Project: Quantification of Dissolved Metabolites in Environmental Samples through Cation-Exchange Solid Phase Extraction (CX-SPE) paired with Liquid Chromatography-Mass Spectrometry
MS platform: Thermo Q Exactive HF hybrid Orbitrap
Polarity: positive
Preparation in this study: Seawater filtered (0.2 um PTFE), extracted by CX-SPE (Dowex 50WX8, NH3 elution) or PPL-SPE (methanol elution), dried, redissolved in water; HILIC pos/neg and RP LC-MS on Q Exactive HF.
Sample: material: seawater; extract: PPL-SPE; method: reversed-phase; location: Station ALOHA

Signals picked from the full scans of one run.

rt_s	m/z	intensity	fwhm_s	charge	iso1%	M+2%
55	243.059	1.8e5	2	-	-	-
55	220.043	1.6e5	2	-	-	-
55	240.123	1.6e5	7	-	-	-
55	167.080	1.5e5	4	-	-	-
55	385.124	1.4e5	17	-	-	-
55	200.103	1.3e5	2	-	-	-
55	274.129	1.0e5	2	-	-	-
56	253.111	5.3e5	2	1	26	-
56	245.099	2.8e5	3	-	-	-
56	112.076	1.9e5	20	-	-	-
56	152.057	1.8e5	1	-	-	-
56	325.103	1.7e5	19	-	-	-
56	244.154	1.5e5	2	-	-	-
56	152.039	1.2e5	23	-	-	-
56	235.049	2.9e5	2	-	-	-
56	189.052	2.4e5	2	-	-	-
56	133.086	2.4e5	2	-	-	-
56	154.050	2.4e5	3	-	-	-
56	286.186	1.9e5	2	-	-	-
56	169.035	1.5e5	2	-	-	-
56	104.031	1.5e5	1	-	-	-
56	353.098	1.3e5	15	-	-	-
56	103.039	2.0e5	2	-	-	-
56	282.120	2.0e5	3	-	-	-
56	186.075	1.7e5	3	-	-	-
56	172.169	1.4e5	1	-	-	-
56	110.097	1.3e5	1	-	-	-
57	210.134	5.2e5	2	-	-	-
57	243.084	1.9e5	4	-	-	-
57	277.126	1.3e5	2	-	-	-
57	171.138	1.1e5	23	-	-	-
57	256.118	3.4e5	3	-	-	-
57	145.097	2.4e5	3	-	-	-
57	226.144	1.9e5	9	-	-	-
57	175.097	1.8e5	2	-	-	-
57	303.155	1.6e5	4	-	-	-
57	189.123	1.4e5	2	-	-	-
57	132.066	1.1e5	2	-	-	-
57	102.055	9.7e4	4	-	-	-
57	256.176	2.1e5	2	-	-	-
57	198.149	1.7e5	5	-	-	-
57	201.037	1.5e5	2	-	-	-
57	162.091	1.3e5	3	-	-	-
57	372.093	1.1e5	7	-	-	-
58	149.071	2.3e5	2	-	-	-
58	171.034	1.8e5	18	-	-	-
58	202.997	1.6e5	10	-	-	-
58	123.055	1.0e5	2	-	-	-
58	102.022	9.4e4	8	-	-	-
58	111.056	7.1e4	2	-	-	-
58	220.097	7.0e4	4	-	-	-
58	109.076	4.0e5	3	-	-	-
58	208.118	3.7e5	2	-	-	-
58	170.081	3.7e5	3	-	-	-
58	230.100	3.0e5	2	-	-	-
58	250.107	2.5e5	10	-	-	-
58	222.112	2.5e5	10	-	-	-
58	162.033	2.5e5	2	-	-	-
58	161.081	2.1e5	2	-	-	-
58	164.107	2.0e5	7	-	-	-
58	141.006	1.6e5	14	-	-	-
58	140.082	1.4e5	2	-	-	-
58	257.161	1.3e5	2	-	-	-
58	286.092	1.1e5	9	-	-	-
58	270.145	9.0e4	3	-	-	-
58	214.143	8.5e4	3	-	-	-
58	330.082	8.0e4	2	-	-	-
58	137.071	7.1e4	2	-	-	-
58	168.138	4.0e5	4	-	-	-
58	172.097	2.8e5	12	-	-	-
58	220.118	2.7e5	4	-	-	-
58	159.017	1.4e5	16	-	-	-
58	118.035	1.1e5	22	-	-	-
58	280.154	9.8e4	3	-	-	-
58	124.044	8.8e4	6	-	-	-
58	302.124	8.5e4	3	-	-	-
58	143.048	8.3e4	3	-	-	-
58	164.920	8.2e4	6	-	-	-
58	311.088	6.3e4	2	-	-	-
59	243.105	2.9e5	3	-	-	-
59	184.097	1.3e5	19	-	-	-
59	259.165	9.7e4	2	-	-	-
59	366.130	7.8e4	4	-	-	-
59	203.103	7.6e4	2	-	-	-
59	159.065	7.2e4	2	-	-	-
59	264.108	6.9e4	3	-	-	-
59	165.055	3.8e5	3	-	-	-
59	125.071	2.1e5	4	-	-	-
59	199.029	2.1e5	18	-	-	-
59	126.128	1.9e5	3	-	-	-
59	196.015	1.3e5	2	-	-	-
59	147.044	1.1e5	3	-	-	-
59	91.028	9.0e4	7	-	-	-
59	185.115	7.0e4	3	-	-	-
59	171.065	6.6e4	3	-	-	-
59	180.102	4.4e5	3	-	-	-
59	174.149	3.7e5	2	-	-	-
59	119.049	1.4e5	3	-	-	-
59	337.147	1.2e5	3	-	-	-
59	157.086	1.2e5	5	-	-	-
